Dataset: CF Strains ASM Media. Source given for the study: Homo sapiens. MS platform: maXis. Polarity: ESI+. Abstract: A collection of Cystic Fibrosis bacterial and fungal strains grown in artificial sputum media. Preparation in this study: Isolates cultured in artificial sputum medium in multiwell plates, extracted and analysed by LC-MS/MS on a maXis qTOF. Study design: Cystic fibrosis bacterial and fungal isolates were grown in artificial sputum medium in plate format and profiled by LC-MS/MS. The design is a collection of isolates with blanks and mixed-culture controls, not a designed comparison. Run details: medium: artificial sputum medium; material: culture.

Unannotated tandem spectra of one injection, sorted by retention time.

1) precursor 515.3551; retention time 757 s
515.354 1000
283.262 196
256.264 184
513.518 167
286.270 150
221.081 138
311.275 124
513.411 124
256.291 122
351.917 115
318.801 105
345.074 105
229.190 103
400.348 99
469.319 99
511.255 97
468.238 95
305.793 91

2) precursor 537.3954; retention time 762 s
537.395 1000
264.269 233
265.271 90
282.280 75
252.265 62
369.206 30
299.306 20
253.266 18
283.287 14
336.363 14
520.506 12
311.296 11
500.947 11
123.117 11
369.038 11
337.370 10
491.497 10
81.071 10

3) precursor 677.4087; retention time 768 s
551.326 1000
607.390 896
495.266 820
663.453 648
677.412 580
608.394 366
439.203 307
552.338 244
537.395 154
496.270 138
551.225 128
664.453 119
87.046 111
427.451 104
261.167 100
283.258 96
252.790 95
299.795 93

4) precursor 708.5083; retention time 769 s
607.391 1000
663.451 578
552.336 414
551.329 395
608.395 379
495.269 292
496.278 248
640.492 229
639.510 223
664.458 215
705.427 213
276.196 174
649.441 163
287.145 158
374.196 158
647.431 158
260.163 150
407.402 150

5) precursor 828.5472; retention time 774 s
166.099 1000
124.089 264
165.115 257
685.435 250
701.399 179
504.409 128
167.102 117
537.396 117
164.122 115
783.427 115
162.102 112
804.216 108
107.062 106
388.191 103
67.883 94
77.080 94
327.217 94
169.110 90

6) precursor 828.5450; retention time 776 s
166.098 1000
685.218 187
165.118 183
83.062 179
167.100 173
579.532 154
148.090 138
727.623 138
125.092 128
685.413 121
551.325 117
685.449 115
167.133 113
555.463 113
663.447 113
164.122 111
663.495 99
163.006 97

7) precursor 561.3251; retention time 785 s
561.325 1000
559.379 514
559.514 351
310.306 174
515.312 170
558.466 147
516.330 140
302.811 135
219.058 133
216.921 126
399.247 126
334.324 124
540.610 117
133.084 112
558.621 112
283.285 110
524.413 110
371.157 108

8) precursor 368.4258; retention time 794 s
368.429 1000
324.323 327
80.967 150
118.092 124
265.276 116
326.341 114
138.908 106
157.934 106
184.058 104
230.136 81
325.327 81
252.104 79
138.030 77
199.132 77
366.758 73

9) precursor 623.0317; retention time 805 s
623.029 1000
540.007 864
455.989 509
558.013 416
477.993 324
459.993 283
478.978 249
393.976 194
496.803 194
282.893 191
351.007 191
319.898 185
492.594 185
284.876 182
431.996 182
474.273 179
117.960 176
145.050 173

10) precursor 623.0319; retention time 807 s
623.026 1000
540.006 723
391.979 409
558.017 335
476.987 285
435.776 256
241.129 242
248.927 235
443.792 231
191.969 224
199.028 224
229.958 224
520.003 221
475.994 217
310.994 214
354.939 214
390.037 210
413.972 210

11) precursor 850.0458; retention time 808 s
807.995 1000
809.002 255
850.033 203
713.673 165
624.790 162
661.634 157
664.572 153
106.955 150
462.794 143
595.527 141
308.943 136
725.719 129
636.380 126
504.337 124
718.514 124
592.204 122
829.009 119
808.104 112

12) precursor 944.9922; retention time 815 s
945.000 1000
788.715 472
748.711 300
839.465 296
861.639 296
351.204 283
571.253 279
695.030 279
772.338 270
853.083 262
527.822 240
817.375 240
427.336 236
402.182 227
295.863 223
798.599 223
348.947 219
749.843 219

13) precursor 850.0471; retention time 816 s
807.997 1000
829.433 148
808.996 147
595.377 127
707.124 112
707.632 99
655.960 97
308.901 95
714.177 95
583.706 94
745.364 94
214.920 92
250.950 92
742.778 91
218.922 88
569.715 88
622.055 88
628.791 88

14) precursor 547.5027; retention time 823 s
115.960 1000
133.970 450
131.001 398
227.975 228
383.403 172
526.507 172
369.144 162
470.484 160
346.899 152
425.021 142
368.984 135
420.117 135
470.743 135
526.994 135
471.476 133
113.965 129
430.711 129
387.775 127
